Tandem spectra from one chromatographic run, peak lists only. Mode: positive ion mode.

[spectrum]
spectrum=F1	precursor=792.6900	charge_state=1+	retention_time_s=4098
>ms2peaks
492.575[24]
493.583[40]
494.567[47]
519.622[26]
520.599[75]
521.605[87]
522.614[24]
523.643[21]
547.667[33]
548.677[69]
549.643[97]
575.703[42]
576.668[57]
577.691[90]
603.722[20]
607.786[34]
757.907[21]
775.916[100]

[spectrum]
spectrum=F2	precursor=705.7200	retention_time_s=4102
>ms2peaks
184.133[15]
184.933[3]
352.864[3]
564.867[5]
574.826[6]
579.522[8]
580.540[3]
645.850[8]
646.658[3]
647.885[5]
661.149[3]
663.938[4]
669.933[8]
670.969[4]
674.032[4]
686.990[28]
687.956[100]
688.922[20]

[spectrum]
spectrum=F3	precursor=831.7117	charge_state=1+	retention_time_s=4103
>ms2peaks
184.127[100]
185.009[12]
603.756[7]
646.891[16]
690.240[6]
690.993[68]
724.727[7]
746.847[6]
771.991[11]
773.061[7]
773.954[6]
775.714[16]
786.277[6]
795.987[11]
797.123[7]
813.481[39]
814.108[52]
815.130[13]

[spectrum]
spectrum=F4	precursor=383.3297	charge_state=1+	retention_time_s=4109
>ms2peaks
107.106[4]
145.135[3]
149.077[3]
157.166[11]
159.204[4]
161.075[5]
163.194[10]
177.198[3]
213.264[3]
245.217[4]
257.302[5]
271.295[3]
285.353[6]
323.378[6]
324.371[3]
327.315[3]
365.436[100]
366.401[5]

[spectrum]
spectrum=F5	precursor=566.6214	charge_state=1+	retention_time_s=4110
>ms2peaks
370.448[15]
547.719[6]
548.813[100]
549.739[25]

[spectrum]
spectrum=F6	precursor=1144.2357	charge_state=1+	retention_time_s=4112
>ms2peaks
540.643[59]
541.686[77]
552.821[58]
556.682[24]
557.665[60]
566.986[40]
569.651[27]
578.950[40]
583.814[39]
585.781[34]
592.946[100]
739.730[20]
788.887[70]
891.861[28]
1058.472[20]
1100.145[21]
1126.280[83]
1127.305[36]

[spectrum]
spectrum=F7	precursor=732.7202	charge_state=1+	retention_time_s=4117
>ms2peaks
97.101[2]
109.101[3]
184.073[100]

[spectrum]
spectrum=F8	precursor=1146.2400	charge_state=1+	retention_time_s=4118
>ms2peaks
534.829[7]
542.661[8]
552.905[70]
561.630[12]
566.891[27]
569.665[6]
580.836[22]
585.698[12]
586.637[10]
594.868[100]
595.679[9]
609.084[16]
984.119[7]
1086.410[6]
1104.155[6]
1114.305[33]
1115.306[6]
1128.308[24]

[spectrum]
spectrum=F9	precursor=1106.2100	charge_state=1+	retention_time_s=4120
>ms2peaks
296.331[3]
297.334[3]
535.600[2]
552.607[52]
553.610[100]
554.614[50]

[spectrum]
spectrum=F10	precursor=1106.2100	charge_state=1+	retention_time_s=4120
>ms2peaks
552.879[51]
553.822[100]
554.835[55]

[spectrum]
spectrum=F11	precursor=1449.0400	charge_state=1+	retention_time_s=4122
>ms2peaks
575.777[36]
599.701[34]
602.852[39]
847.186[66]
847.818[33]
854.774[53]
855.786[52]
862.954[37]
871.856[92]
872.766[80]
873.837[93]
874.794[100]
876.811[72]
882.636[36]
892.515[32]
1390.516[46]
1411.047[49]
1432.163[47]

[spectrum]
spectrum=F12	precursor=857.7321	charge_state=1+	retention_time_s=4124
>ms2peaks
184.101[49]
542.745[7]
601.751[10]
672.075[6]
672.930[9]
716.036[6]
716.911[28]
770.004[6]
797.939[21]
799.091[7]
799.954[7]
801.852[23]
816.221[6]
822.137[20]
827.922[7]
839.394[30]
840.091[100]
841.023[27]

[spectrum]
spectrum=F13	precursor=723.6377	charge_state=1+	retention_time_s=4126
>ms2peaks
596.639[29]
599.676[18]
606.908[16]
625.829[25]
647.965[12]
660.986[12]
662.969[30]
663.924[17]
664.839[20]
665.792[19]
666.909[16]
679.740[24]
680.730[25]
681.837[16]
687.923[12]
705.022[81]
705.884[100]
706.741[56]

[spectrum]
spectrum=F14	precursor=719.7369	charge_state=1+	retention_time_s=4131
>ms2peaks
184.123[13]
525.790[9]
575.898[5]
577.726[9]
578.723[80]
645.903[5]
658.852[8]
659.879[16]
660.822[6]
661.849[10]
663.934[8]
677.676[5]
683.940[17]
684.963[12]
686.080[4]
700.922[29]
701.956[100]
702.910[39]

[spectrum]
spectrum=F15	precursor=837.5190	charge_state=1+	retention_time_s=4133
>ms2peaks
340.175[21]
363.680[2]
389.666[4]
445.652[100]
654.893[2]
777.344[2]
777.959[13]
778.870[33]
779.918[4]
780.929[15]
781.918[12]
793.906[3]
818.935[12]
820.019[16]
820.681[23]

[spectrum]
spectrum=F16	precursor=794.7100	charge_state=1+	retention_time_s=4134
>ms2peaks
494.657[45]
521.733[27]
522.704[83]
523.704[100]
524.852[3]
547.705[9]
548.700[34]
549.715[47]
550.731[7]
551.730[10]
575.761[6]
576.751[30]
577.746[45]
604.870[4]
605.775[7]
738.866[11]
777.195[6]
777.959[42]

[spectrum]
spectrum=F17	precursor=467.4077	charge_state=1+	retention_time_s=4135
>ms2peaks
97.078[10]
109.144[42]
137.174[28]
137.975[4]
155.120[68]
156.160[4]
165.203[11]
211.259[100]
389.423[4]
407.461[16]
408.782[12]
424.902[6]
432.505[3]
433.684[4]
435.331[3]
448.655[48]
449.546[66]
459.303[4]

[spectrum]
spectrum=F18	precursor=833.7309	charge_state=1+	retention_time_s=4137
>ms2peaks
184.236[52]
534.561[35]
547.831[25]
548.809[31]
566.774[31]
575.783[24]
576.839[19]
581.706[30]
648.923[35]
774.340[21]
775.985[28]
788.101[27]
789.906[20]
798.085[27]
799.165[20]
815.396[36]
816.262[100]
817.098[92]

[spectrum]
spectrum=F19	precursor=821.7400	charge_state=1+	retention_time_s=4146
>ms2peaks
520.683[13]
521.694[30]
522.684[25]
523.689[10]
547.729[16]
548.719[54]
549.691[100]
550.694[84]
567.667[6]
569.680[23]
575.746[9]
576.740[22]
577.747[36]
578.747[29]
595.719[11]
766.006[8]
803.897[12]
804.983[66]

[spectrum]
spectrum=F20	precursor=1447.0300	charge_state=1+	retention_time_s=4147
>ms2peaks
575.727[13]
842.059[11]
843.941[10]
845.903[9]
853.773[32]
854.615[36]
855.546[9]
860.993[11]
869.940[13]
871.781[100]
872.708[36]
1136.174[12]
1232.012[9]
1264.592[9]
1399.883[14]
1421.862[10]
1428.981[25]
1429.775[27]

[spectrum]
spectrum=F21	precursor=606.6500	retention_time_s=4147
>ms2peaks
285.011[56]
341.142[68]
588.815[100]
589.849[23]

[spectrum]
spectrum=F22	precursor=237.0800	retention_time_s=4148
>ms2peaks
116.968[46]
134.978[7]
195.036[100]
237.083[12]

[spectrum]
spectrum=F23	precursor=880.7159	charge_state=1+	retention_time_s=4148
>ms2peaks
197.114[16]
235.127[5]
237.127[7]
263.178[5]
455.330[7]
511.347[6]
535.661[9]
571.722[11]
581.487[7]
585.760[10]
657.631[6]
713.684[8]
769.540[7]
824.156[7]
824.928[9]
845.971[14]
863.257[15]
863.936[100]

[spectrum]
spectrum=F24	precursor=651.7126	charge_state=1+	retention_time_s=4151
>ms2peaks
95.085[5]
267.267[11]
268.270[7]
295.299[100]
296.302[81]
323.330[90]
324.334[90]
328.360[4]
329.361[4]
351.363[5]
352.364[7]
356.390[3]
357.394[4]
562.628[5]
563.632[7]
566.620[5]
567.626[4]
633.666[4]

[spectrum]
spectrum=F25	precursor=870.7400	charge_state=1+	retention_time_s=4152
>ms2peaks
547.675[26]
548.667[32]
549.686[32]
550.673[16]
551.724[13]
571.676[8]
572.710[8]
573.702[17]
574.802[19]
575.708[20]
598.722[11]
599.716[23]
600.722[15]
601.739[20]
685.843[10]
835.994[10]
853.038[20]
853.978[100]

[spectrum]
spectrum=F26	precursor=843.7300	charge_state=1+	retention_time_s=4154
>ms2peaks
184.141[15]
520.614[17]
521.603[23]
522.645[34]
523.676[18]
524.657[25]
545.639[13]
546.640[22]
547.715[15]
548.680[26]
572.665[17]
573.682[45]
574.667[100]
576.729[12]
600.726[12]
808.914[17]
826.029[18]
826.933[87]

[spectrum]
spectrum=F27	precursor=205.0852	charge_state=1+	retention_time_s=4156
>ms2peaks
102.137[7]
104.997[22]
109.145[8]
120.979[11]
124.857[6]
131.027[5]
133.172[3]
135.124[7]
137.133[4]
143.022[3]
147.992[8]
149.171[100]
162.047[12]
163.117[49]
164.015[23]
176.209[4]
187.161[26]
189.956[4]

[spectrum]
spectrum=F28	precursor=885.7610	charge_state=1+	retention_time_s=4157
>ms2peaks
95.086[4]
97.101[4]
109.101[5]
125.001[3]
137.131[2]
163.840[3]
184.073[100]
185.077[8]
216.067[2]
339.309[2]
599.818[2]
659.549[3]
783.508[2]
867.895[4]

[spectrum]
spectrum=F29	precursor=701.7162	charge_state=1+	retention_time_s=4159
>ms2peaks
309.354[5]
365.451[10]
435.525[7]
477.769[5]
491.692[7]
505.709[7]
519.702[7]
533.732[5]
561.820[6]
575.746[7]
603.823[6]
617.895[5]
643.881[8]
645.860[6]
656.044[6]
665.912[9]
683.027[7]
683.973[100]

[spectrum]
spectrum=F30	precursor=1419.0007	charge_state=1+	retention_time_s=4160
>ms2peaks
788.044[28]
806.871[31]
825.800[26]
843.774[36]
844.973[33]
854.652[36]
871.984[37]
1096.331[25]
1170.544[24]
1265.620[29]
1326.037[25]
1327.006[25]
1357.373[49]
1359.031[31]
1376.752[41]
1387.521[43]
1400.699[100]
1401.844[56]

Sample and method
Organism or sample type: Homo sapiens
Mass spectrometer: LTQ Orbitrap Velos
Method: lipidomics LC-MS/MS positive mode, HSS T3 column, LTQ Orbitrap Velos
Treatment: icMERS-CoV infection
Material: primary human airway epithelial cells
Time: 0 h
Project: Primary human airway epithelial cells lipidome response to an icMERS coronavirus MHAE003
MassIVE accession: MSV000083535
